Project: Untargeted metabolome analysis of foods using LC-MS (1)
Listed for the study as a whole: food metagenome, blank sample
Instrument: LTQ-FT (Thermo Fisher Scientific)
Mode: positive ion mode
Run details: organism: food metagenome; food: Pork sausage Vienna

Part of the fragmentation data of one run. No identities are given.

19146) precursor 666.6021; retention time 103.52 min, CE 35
strong (>30%): 596.2111 543.3817 582.6128 626.5136 618.7620 569.5938 649.6285 555.5690 508.5784 465.5479 466.3261 536.1641 255.1799
medium (5-30%): 469.1737

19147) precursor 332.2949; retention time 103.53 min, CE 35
strong (>30%): 233.1760 231.2120 134.9937 259.1794
medium (5-30%): 120.9413 220.1046 241.1814 175.0680 149.1070 276.1434 119.0289 151.0551 191.1309 137.0242

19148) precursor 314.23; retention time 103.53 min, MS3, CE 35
strong (>30%): 296.3563 226.0466 187.1960 162.0294 188.0421 186.3110 184.0314 215.2924 198.2955 286.3234 214.3312 161.0104 185.5323
medium (5-30%): 210.3068

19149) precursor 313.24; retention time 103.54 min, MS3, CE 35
strong (>30%): 214.1522 161.1399 254.2446 173.0994
medium (5-30%): 189.0764 196.9236 184.9780

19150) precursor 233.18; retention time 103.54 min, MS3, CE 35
strong (>30%): 121.0734
medium (5-30%): 134.9871 151.0822 93.0406 95.0566
weak (<5%): 137.2307 123.0276 177.2335

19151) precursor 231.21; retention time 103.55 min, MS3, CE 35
strong (>30%): 132.9909 161.0175 175.0646 147.2425
medium (5-30%): 134.8451 149.1799 121.0255 94.6652 202.7936 93.0654 96.9847
weak (<5%): 69.0102

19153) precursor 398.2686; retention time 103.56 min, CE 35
strong (>30%): 314.2402 313.2144 316.2301
medium (5-30%): 315.2048 277.2999 135.0968 381.4294
weak (<5%): 286.1936 295.2770 135.9686 163.1452 225.1010 212.1155 226.1846

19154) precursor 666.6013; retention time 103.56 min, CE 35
strong (>30%): 648.3100 554.4568 607.3934 286.0629 596.4526 649.2330 530.2248 434.4067 449.4123 617.2297
medium (5-30%): 635.3932 585.4311 568.4321 634.7292

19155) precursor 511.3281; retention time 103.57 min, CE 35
strong (>30%): 398.3468
weak (<5%): 479.2878 493.2745

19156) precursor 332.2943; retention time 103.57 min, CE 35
strong (>30%): 233.1758 231.1290 120.9632 135.0443 220.0976
medium (5-30%): 222.2484 259.3257 241.3036 189.2204 191.0835 234.1880 177.1282 149.0433 151.0350

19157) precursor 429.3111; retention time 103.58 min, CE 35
strong (>30%): 411.4227 340.9660 387.1082 362.1834 292.2800 412.3797 402.4911 281.1729 355.1623 359.0723 356.1421 213.1448 201.1251
medium (5-30%): 176.9856

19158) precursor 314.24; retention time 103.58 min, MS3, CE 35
strong (>30%): 296.2270 160.9353 211.9966 162.0777
medium (5-30%): 286.0849 185.1395 226.1308 242.2892 134.8217 258.3589 130.9826 225.1693 215.1600 230.3534

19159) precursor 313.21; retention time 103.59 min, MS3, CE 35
strong (>30%): 161.0036 265.3277 203.0562 201.1450 187.1584
medium (5-30%): 225.9569 188.1297 267.5318 239.3429 182.9774 282.8381 202.1459 254.3235

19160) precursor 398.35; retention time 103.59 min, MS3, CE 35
strong (>30%): 313.2478 315.3893
medium (5-30%): 134.9382 295.2667 276.4033 285.1461 368.4084
weak (<5%): 229.1736 282.9664 187.0574 213.1911 163.0778 241.1997 203.2831

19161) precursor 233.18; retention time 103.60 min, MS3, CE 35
strong (>30%): 121.0589
medium (5-30%): 135.1978 148.9018 151.0693 164.9374 177.4132 123.2468
weak (<5%): 137.1671 106.9533 93.1284

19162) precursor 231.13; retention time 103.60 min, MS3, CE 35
strong (>30%): 133.0860 161.0429 175.1282
medium (5-30%): 149.1731 105.0920 189.2303 70.9975 147.2071 109.0682 94.9452 120.8550
weak (<5%): 162.8722 85.1237 91.0297

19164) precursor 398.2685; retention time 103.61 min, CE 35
strong (>30%): 313.2937 315.2224
medium (5-30%): 276.3414 135.0064 368.2231 173.0399
weak (<5%): 196.9304 161.0525 175.0650 295.2849 184.9301 287.3066 157.0704 285.1584

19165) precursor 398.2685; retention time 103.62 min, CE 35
strong (>30%): 314.2178 313.3290 316.2081
medium (5-30%): 277.2871 315.2057 369.3909 135.0293 188.2258 161.9771
weak (<5%): 213.0958 224.8087 168.9574 162.9785 157.0455

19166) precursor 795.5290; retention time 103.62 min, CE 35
strong (>30%): 777.6163 735.5733
medium (5-30%): 751.9272 682.1581 737.8482 398.1534 776.6726 263.1660 745.8018 474.8621 662.3725 591.4725 696.7477 602.5826

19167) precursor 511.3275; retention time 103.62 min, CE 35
strong (>30%): 398.3311
weak (<5%): 493.4358

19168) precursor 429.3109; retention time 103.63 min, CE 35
strong (>30%): 411.4293 383.3537
medium (5-30%): 326.0082 414.4645 326.7990 244.2531 402.3201 412.3561 339.1645 325.2710 373.3542 405.2462 400.3093 299.2315

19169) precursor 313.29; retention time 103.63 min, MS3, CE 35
strong (>30%): 295.1797 160.9903 187.0466 173.0761 285.1918 213.1174
medium (5-30%): 283.0468 201.0187 225.0739 265.2556 144.9403 185.0225 269.3166 238.9060

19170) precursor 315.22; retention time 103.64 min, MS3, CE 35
strong (>30%): 135.2126 287.2883 215.1357 189.1648 185.0581 231.2112 297.2974 175.1484
medium (5-30%): 147.1807 176.7817 160.9407 120.9469 116.9759 162.8627

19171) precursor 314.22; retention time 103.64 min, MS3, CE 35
strong (>30%): 296.2307 212.1856 174.1037 161.3358 172.9965 213.1602 170.0168 286.3431 239.9180 187.0291 202.0837 266.2299
medium (5-30%): 200.3155 268.2914

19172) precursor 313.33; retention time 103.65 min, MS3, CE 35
strong (>30%): 185.0558 160.8553 187.1165 173.4070
medium (5-30%): 201.1836 144.9829 214.2466 142.8474 215.9014 199.1544 135.0110 295.2459 195.0445 190.2291

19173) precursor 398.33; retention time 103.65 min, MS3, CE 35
strong (>30%): 313.2701 315.2882
medium (5-30%): 276.2992 295.3509 135.0702 381.3788
weak (<5%): 285.3766 161.0245 186.8849 197.0421 253.0373 157.1844 148.8247 211.0291

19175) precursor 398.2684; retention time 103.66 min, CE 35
strong (>30%): 313.2375
medium (5-30%): 315.2733 276.2099 134.9865 285.2238 175.1528
weak (<5%): 368.3445 225.1153 187.0801 265.1073 295.2635 161.1098 185.0223 257.2433

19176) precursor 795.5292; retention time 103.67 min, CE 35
strong (>30%): 777.6857 746.5083 776.8586 745.4067 469.3157 749.7820 605.1773 398.4012 736.4382 523.6278 391.1240 543.5377 467.6790 541.6940

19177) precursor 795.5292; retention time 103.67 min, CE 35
strong (>30%): 736.8406 737.6326 696.6052
medium (5-30%): 749.9676 679.3939 466.9771 778.8049 564.0694 671.8339 491.4521 731.9891 738.5449 547.6790 553.5541

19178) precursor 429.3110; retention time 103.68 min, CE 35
strong (>30%): 411.2557 414.4475 350.9265 398.1615
medium (5-30%): 341.0145 373.3521 281.1884 256.9590 264.9820 307.3364 251.2307 212.0437 426.0304 325.3584

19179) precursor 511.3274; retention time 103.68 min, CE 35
strong (>30%): 398.3657

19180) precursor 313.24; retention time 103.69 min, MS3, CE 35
strong (>30%): 160.9801 285.2037 295.2471 225.0821 213.1806 187.0923 185.1453
medium (5-30%): 174.8977 188.9982 199.1854 267.2151 172.9288 200.8543 157.0769

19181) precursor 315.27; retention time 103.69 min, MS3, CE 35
strong (>30%): 135.1355 287.3519 137.0895 175.0064 261.1379
medium (5-30%): 121.3410 189.0225 160.4337 167.0082 201.1339 161.0644 187.3153 131.1337 163.1758

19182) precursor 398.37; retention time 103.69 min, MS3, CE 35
strong (>30%): 313.3018 315.3292
medium (5-30%): 276.2802 134.8912 201.1195 203.0660
weak (<5%): 161.0145 297.2277 225.2171 380.1255 157.2061 175.2827 213.0831 269.3014

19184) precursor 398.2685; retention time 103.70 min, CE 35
strong (>30%): 313.2829 315.2723
medium (5-30%): 276.1753 134.9885 368.3556 285.2802 161.0951 225.0916 295.2080
weak (<5%): 185.0355 197.1624 149.0097 297.2395 199.0833

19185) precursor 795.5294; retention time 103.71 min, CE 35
strong (>30%): 398.4443 282.8398 745.7903 764.2731
medium (5-30%): 609.6798 499.7452 520.3263 709.8021 557.3738 507.8327 748.6906 754.4861 736.7526 711.4278

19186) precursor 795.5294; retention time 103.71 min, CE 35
strong (>30%): 737.6002 739.1450
medium (5-30%): 728.0038 399.4072 778.5540 430.8041 690.3717 515.4704 549.4324 747.6341 496.5424 750.4908 321.2817 528.4769

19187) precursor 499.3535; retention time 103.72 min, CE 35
strong (>30%): 398.3296
medium (5-30%): 399.3843 450.4102
weak (<5%): 453.3574 369.2528 455.5111 471.6606 324.1420 270.8352 449.5367 481.2707 436.3067

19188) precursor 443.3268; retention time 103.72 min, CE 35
strong (>30%): 358.2784 398.3603 428.4028
medium (5-30%): 427.4004 425.4291 397.6947 426.5092 413.4752 330.6978 399.3318 415.3569
weak (<5%): 399.9697 254.9884 207.9750

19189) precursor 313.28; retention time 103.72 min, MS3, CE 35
strong (>30%): 185.1708 187.0674 295.1754 161.0149 285.2112 134.9759 225.1380 173.0903
medium (5-30%): 214.9031 130.8557 174.8584 170.9971 213.0800 239.1714

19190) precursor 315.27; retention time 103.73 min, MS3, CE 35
strong (>30%): 287.4057 297.1848 135.0068 199.2233 146.9055 187.2325 143.0204 177.0586 171.0783 175.0703 185.2258 102.9990 160.8910
medium (5-30%): 156.9683

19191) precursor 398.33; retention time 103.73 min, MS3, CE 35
strong (>30%): 313.0389 315.4658 184.9797
medium (5-30%): 285.2762

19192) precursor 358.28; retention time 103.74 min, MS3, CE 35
strong (>30%): 340.4657 273.1156 330.8183 245.1637
medium (5-30%): 210.3261 112.0072 258.5633 134.8364 255.1193 316.5584
weak (<5%): 137.2200 175.2916

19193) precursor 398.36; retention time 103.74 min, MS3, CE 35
strong (>30%): 267.3080 313.6678
medium (5-30%): 135.0083 382.3613 369.3101 384.3200

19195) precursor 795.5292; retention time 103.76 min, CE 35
strong (>30%): 737.6320 778.1043
medium (5-30%): 713.5360 512.3766 729.6223 715.4620 496.7620 385.1564 484.7277 689.6202 501.7612 398.2455 507.5972 469.3931

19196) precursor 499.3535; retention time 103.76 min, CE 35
strong (>30%): 398.4059 399.4142
medium (5-30%): 481.4220
weak (<5%): 450.6559 301.3766 414.3469 222.9862 367.2242 250.9767 452.2461 425.2310 457.8714 341.0032 468.3650

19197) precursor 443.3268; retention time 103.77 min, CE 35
strong (>30%): 398.4628 358.3488
medium (5-30%): 428.3332 427.4378 425.2409 413.4128 429.3158 399.4240 424.4370 411.3629 426.4092
weak (<5%): 400.2643 273.2018 387.7849

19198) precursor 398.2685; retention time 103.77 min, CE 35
strong (>30%): 315.3392 314.3400 317.3564
medium (5-30%): 316.2560 313.2955 278.3466 277.2134 135.9744 134.9106 136.9773 382.4574 369.4058 201.0721 385.2980

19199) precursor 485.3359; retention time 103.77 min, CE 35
strong (>30%): 398.4204 457.5376 467.3081 471.2980
medium (5-30%): 413.4671 436.4995 444.2183 410.3170 435.1793 417.2375 358.9994 217.2027 415.4619 378.0761

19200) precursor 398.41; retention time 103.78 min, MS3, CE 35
strong (>30%): 313.1737 225.1463 316.0043 198.9164 285.2392
medium (5-30%): 152.4050 134.8881 132.7827 119.8600

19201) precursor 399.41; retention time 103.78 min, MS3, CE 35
strong (>30%): 316.2780 157.0287

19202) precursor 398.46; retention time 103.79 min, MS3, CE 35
strong (>30%): 369.3295 134.9555
medium (5-30%): 314.0652 382.6444 181.1306 367.3399 315.3381

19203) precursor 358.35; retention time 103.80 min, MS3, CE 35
strong (>30%): 171.1212 340.4424 330.2869 273.3652
medium (5-30%): 255.3013 209.5130 292.1676 237.0530 208.1604 161.2085 172.8659 116.9589 213.1644 114.8214

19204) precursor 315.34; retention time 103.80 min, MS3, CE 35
strong (>30%): 297.3589 186.0368 134.8702 227.2149 188.2027 185.1307 164.9864 162.1818
medium (5-30%): 192.6030 213.3690 189.0116 161.1244 175.0414 240.9314

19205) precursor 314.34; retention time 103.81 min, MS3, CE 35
strong (>30%): 161.0509 162.1326 296.2940 187.6519 158.2537 214.1803 135.9906 183.9865 228.0031 270.2786 256.0546 163.1658 185.0360 185.8530

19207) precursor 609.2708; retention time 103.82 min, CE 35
strong (>30%): 591.2986
medium (5-30%): 531.4089 559.3934
weak (<5%): 592.2217 536.4847 515.5419

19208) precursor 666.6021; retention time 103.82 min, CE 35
strong (>30%): 606.0239 648.7866 530.3206 649.6654 647.7947
medium (5-30%): 490.5851 617.0803 599.7003 200.9418 582.4234 630.4933 543.3838 438.1349 356.7439

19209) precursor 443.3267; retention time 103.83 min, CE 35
strong (>30%): 358.2948 398.3926
medium (5-30%): 426.3097 425.3639 330.2603 428.3255 424.3606 407.4544 405.3167 415.2525 399.3163 413.1165 429.3419
weak (<5%): 412.2431

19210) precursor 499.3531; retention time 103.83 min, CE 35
strong (>30%): 399.4462 398.4252
medium (5-30%): 481.2535 386.4266 359.1161 467.1225 480.1522 484.3231 425.2097 474.2914 471.4637 380.3106 432.2385 267.0557

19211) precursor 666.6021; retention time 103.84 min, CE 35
strong (>30%): 596.4886 582.2777 607.2277 396.2988 649.3723 491.5239 618.2723
medium (5-30%): 554.2325 597.2964 648.5087 465.4059 389.0953 521.7059 635.2244

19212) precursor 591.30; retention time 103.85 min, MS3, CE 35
strong (>30%): 531.3433 559.3454
medium (5-30%): 515.4380
weak (<5%): 541.4303 513.3107 503.4634

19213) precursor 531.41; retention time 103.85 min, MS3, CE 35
strong (>30%): 487.4217 503.3607 475.3344 472.4192 485.3270
medium (5-30%): 474.5159 502.3914 489.2922 459.4156 473.5462 486.2277 469.2757 513.4123
weak (<5%): 461.5458

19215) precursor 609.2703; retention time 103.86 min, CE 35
strong (>30%): 591.3580
medium (5-30%): 531.3262
weak (<5%): 559.4196 592.4760 577.2000 532.5713

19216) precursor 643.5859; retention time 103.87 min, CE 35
strong (>30%): 625.7590 585.4680 613.0233 626.4238 625.0615 594.6639 371.9009 357.3071 530.7164 402.4616 521.1222 422.4047 615.3682 463.3283

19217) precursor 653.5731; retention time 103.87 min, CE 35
strong (>30%): 383.1793
medium (5-30%): 389.3048 201.0706 635.4289 203.2577 593.6805 636.5736 606.7087 228.9420 566.5132 204.9683 604.2914 353.1003 291.3477

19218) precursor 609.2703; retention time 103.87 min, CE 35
strong (>30%): 591.3486 592.3631
medium (5-30%): 531.3485
weak (<5%): 532.3069 559.3083 560.3152

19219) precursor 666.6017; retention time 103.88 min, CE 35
strong (>30%): 582.4766 649.6243 607.0825 596.3543 618.2848 531.2038
medium (5-30%): 650.5126 631.3248 597.6191 382.3967 272.2554 407.0317 519.2923 560.5458

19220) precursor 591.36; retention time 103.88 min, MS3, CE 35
strong (>30%): 531.3674
medium (5-30%): 559.3206 515.5037
weak (<5%): 513.3484 541.3850 485.4579 503.5126 459.3336 532.3781

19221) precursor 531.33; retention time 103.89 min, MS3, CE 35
strong (>30%): 487.5230 475.4797 503.5073 485.3633 472.5175 489.3571
medium (5-30%): 474.3824 513.3069 469.3793 459.4319 486.4002 488.4489 470.3444 502.4134

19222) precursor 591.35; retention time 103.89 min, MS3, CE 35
strong (>30%): 531.3558 559.3532
medium (5-30%): 532.4139 515.3445
weak (<5%): 560.4054 513.3896 541.3512 503.4671 485.3460

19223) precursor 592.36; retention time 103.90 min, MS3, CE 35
strong (>30%): 532.3647 531.3739
medium (5-30%): 560.4265 516.4537 559.6158
weak (<5%): 515.3963 542.3730 514.2724 500.3140 513.0881

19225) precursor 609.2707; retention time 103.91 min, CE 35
strong (>30%): 591.3176
medium (5-30%): 531.3694 559.3384
weak (<5%): 592.4046 515.4623 536.1442

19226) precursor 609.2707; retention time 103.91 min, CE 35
strong (>30%): 591.3411 592.3768
medium (5-30%): 531.3100
weak (<5%): 532.4112 559.3329 560.3557 593.3404

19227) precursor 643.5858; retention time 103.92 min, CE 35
strong (>30%): 626.4868 594.1739 611.3191 612.2695 530.2675 570.3353 432.7814 625.4265 535.9958 201.0024 541.2640
medium (5-30%): 576.5588 585.6284 371.9663

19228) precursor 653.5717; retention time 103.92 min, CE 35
strong (>30%): 383.3309 635.5354 636.3875
medium (5-30%): 389.3611 622.4416 355.3721 401.3604 359.0972 604.3391 219.0239 319.2101 333.2476 428.8138 369.4190

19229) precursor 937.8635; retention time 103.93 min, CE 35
strong (>30%): 417.1639 431.2004 919.6617
medium (5-30%): 852.4636 685.6201 905.4199 435.3166 880.1053 711.5419 821.3919 558.2520 823.4117 888.2483 569.2282

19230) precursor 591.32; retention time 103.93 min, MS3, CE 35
strong (>30%): 531.3594 559.3248
medium (5-30%): 515.4083
weak (<5%): 513.3998 541.4203 485.3635 560.0162

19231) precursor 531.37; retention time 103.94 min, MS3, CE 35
strong (>30%): 487.3487 475.4424 503.4254 485.3432 502.5991
medium (5-30%): 472.4329 489.2402 474.5912 486.4724 469.5609 459.4684 504.2684 488.0496 458.2936

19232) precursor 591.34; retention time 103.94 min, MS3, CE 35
strong (>30%): 531.3546 559.2874
medium (5-30%): 515.4184 532.3573
weak (<5%): 513.3793 560.4247 541.4036 516.4613 503.5175 485.3468 459.5687

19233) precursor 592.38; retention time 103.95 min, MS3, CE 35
strong (>30%): 532.3447 560.4233
medium (5-30%): 531.3811 516.4621 559.2648
weak (<5%): 515.4736 542.3340 514.3932 548.4789 459.4762 476.4837 513.5608 533.8150 486.1571

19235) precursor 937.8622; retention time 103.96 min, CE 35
strong (>30%): 863.4475 824.7410 417.1093 645.6638 919.5300 345.3516
medium (5-30%): 685.6628 383.4625 887.0145 775.1277 853.0004 447.0492 909.3919 711.0688

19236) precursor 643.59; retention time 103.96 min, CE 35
strong (>30%): 625.5011 611.7679 420.3220 555.1843 365.2416 579.5309 514.6550 371.9202 362.1046
medium (5-30%): 360.9805 499.6514 626.5081 396.2805 517.1442

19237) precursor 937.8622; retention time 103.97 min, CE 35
strong (>30%): 627.4669 921.9933 867.5098 625.4164 418.3879 642.7268 781.8939 679.6255 719.1818 432.1499
medium (5-30%): 801.8884 417.2639 436.8906 687.4246

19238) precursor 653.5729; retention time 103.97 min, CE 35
strong (>30%): 383.2544 635.3937 401.3512 355.3214
medium (5-30%): 389.1528 636.3922 369.3903 327.2753 604.3541 341.2679 271.1251 384.0955 586.3095 429.8777

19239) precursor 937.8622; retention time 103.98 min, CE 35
strong (>30%): 417.0975 679.8318 431.1727 417.9693 853.4806 449.1798
medium (5-30%): 705.5882 511.1202 875.0984 733.6230 877.2720 789.7495 901.9113 657.6672

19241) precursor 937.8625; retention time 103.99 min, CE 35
strong (>30%): 417.1698 431.1356
medium (5-30%): 685.8389 811.8560 435.0059 920.4406 852.3292 669.0264 893.7713 684.9799 448.9756 615.7599 277.1488 835.7625

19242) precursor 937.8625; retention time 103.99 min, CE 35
strong (>30%): 643.6190 638.8447 432.2980 912.0195 728.6448 789.6151 645.6041 625.3221 418.2930 680.9324 373.2778 745.7758 504.1398 776.0892

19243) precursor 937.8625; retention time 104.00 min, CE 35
strong (>30%): 417.0287 431.0827 418.2227
medium (5-30%): 435.2348 853.6451 436.5049 685.6563 686.7838 894.0977 625.6789 679.7152 921.0616 472.2827 415.0240

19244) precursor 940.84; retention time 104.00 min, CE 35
strong (>30%): 390.8458 669.4634 921.9803 720.7925 922.6500 707.1843 680.0666 357.0226 431.1682 373.7154
medium (5-30%): 375.2267 456.7950 347.4073 389.4417

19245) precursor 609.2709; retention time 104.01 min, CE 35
strong (>30%): 591.3289 592.3553
medium (5-30%): 531.4081
weak (<5%): 532.4976 559.3132 560.3862 577.2401 515.2058

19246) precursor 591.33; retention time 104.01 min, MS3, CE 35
strong (>30%): 531.3467 559.3633
medium (5-30%): 532.4859 515.3683
weak (<5%): 503.5760 560.5357 513.3440 485.3851 516.2236 541.3655 459.2387
